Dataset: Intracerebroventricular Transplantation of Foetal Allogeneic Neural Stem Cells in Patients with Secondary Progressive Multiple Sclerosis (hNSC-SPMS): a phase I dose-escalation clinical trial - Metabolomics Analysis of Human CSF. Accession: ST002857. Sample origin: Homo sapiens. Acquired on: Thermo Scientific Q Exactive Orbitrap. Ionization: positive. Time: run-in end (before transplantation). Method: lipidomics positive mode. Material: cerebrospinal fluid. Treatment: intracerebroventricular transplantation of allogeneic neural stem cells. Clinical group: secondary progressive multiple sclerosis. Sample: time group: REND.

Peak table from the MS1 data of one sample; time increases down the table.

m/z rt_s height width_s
161.066 286 2.1e5 6
175.064 286 2.0e5 5
159.033 286 1.9e5 5
140.002 286 1.9e5 5
218.107 286 1.8e5 6
235.122 286 1.7e5 6
319.055 286 1.6e5 5
185.083 286 1.6e5 6
218.070 286 1.5e5 36
326.094 286 1.5e5 5
237.138 286 1.5e5 6
342.072 286 1.5e5 5
303.078 286 1.5e5 5
241.086 286 1.4e5 6
177.080 286 1.4e5 5
217.111 286 1.3e5 5
260.154 286 1.1e5 6
158.049 286 1.0e5 6
143.055 286 1.0e5 6
237.101 286 9.4e4 8
201.097 286 8.5e4 6
277.169 286 8.3e4 6
279.185 286 8.3e4 6
216.091 286 8.0e4 5
249.254 286 7.8e4 6
319.018 286 7.5e4 5
261.155 286 7.4e4 5
321.080 286 6.4e4 5
337.058 286 6.3e4 4
379.075 286 6.2e4 5
260.081 286 6.2e4 9
279.112 286 6.2e4 6
247.114 286 6.0e4 8
235.238 286 5.8e4 5
179.077 286 5.5e4 8
285.067 286 5.4e4 4
179.048 286 5.4e4 8
142.035 286 5.4e4 40
241.123 286 5.3e4 6
238.061 286 5.1e4 6
198.080 286 5.0e4 6
258.138 286 5.0e4 5
195.054 286 4.4e4 8
323.077 286 4.3e4 5
496.341 286 4.3e4 5
230.248 286 3.6e4 64
266.145 286 3.0e4 36
348.099 286 2.9e4 35
284.331 286 2.7e4 5
222.093 286 2.6e4 35
524.372 286 2.2e4 5
368.426 286 2.2e4 6
224.098 286 1.9e4 44
178.050 288 1.9e5 5
165.051 288 1.9e5 6
141.984 288 1.7e5 7
220.028 288 1.6e5 5
181.015 288 1.5e5 7
225.109 288 1.4e5 6
158.012 288 1.4e5 6
241.036 288 1.3e5 5
161.015 288 1.2e5 5
155.996 288 1.0e5 5
175.986 288 1.0e5 5
197.022 288 9.7e4 5
305.110 288 9.0e4 4
140.986 288 8.8e4 6
183.010 288 8.5e4 5
180.046 288 8.1e4 6
157.975 288 7.9e4 5
160.017 288 7.6e4 8
140.996 288 7.5e4 5
183.048 288 6.3e4 4
303.114 288 6.1e4 6
176.983 288 6.0e4 6
216.053 288 5.9e4 5
158.973 288 5.7e4 6
160.007 288 5.4e4 5
182.022 288 4.9e4 7
237.064 288 4.7e4 6
221.160 288 4.5e4 5
222.005 288 4.4e4 4
177.981 288 4.3e4 5
261.181 288 4.1e4 7
202.129 288 3.7e4 5
202.228 288 3.3e4 5
157.991 288 3.3e4 5
206.028 288 3.0e4 4
216.028 288 2.9e4 5
226.060 288 2.5e4 5
217.012 288 1.9e4 13
247.167 289 1.0e5 12
262.982 289 7.9e4 7
175.001 289 5.7e4 5
204.994 289 4.9e4 5
262.888 289 3.0e4 8
281.952 289 2.9e4 8
280.955 290 4.4e4 5
146.165 290 3.9e4 7
362.958 290 3.1e4 5
440.241 290 1.2e4 5
164.921 292 6.1e4 9
154.120 292 4.2e4 9
204.913 292 1.2e4 5
278.180 293 1.5e4 5
379.131 293 1.2e4 7
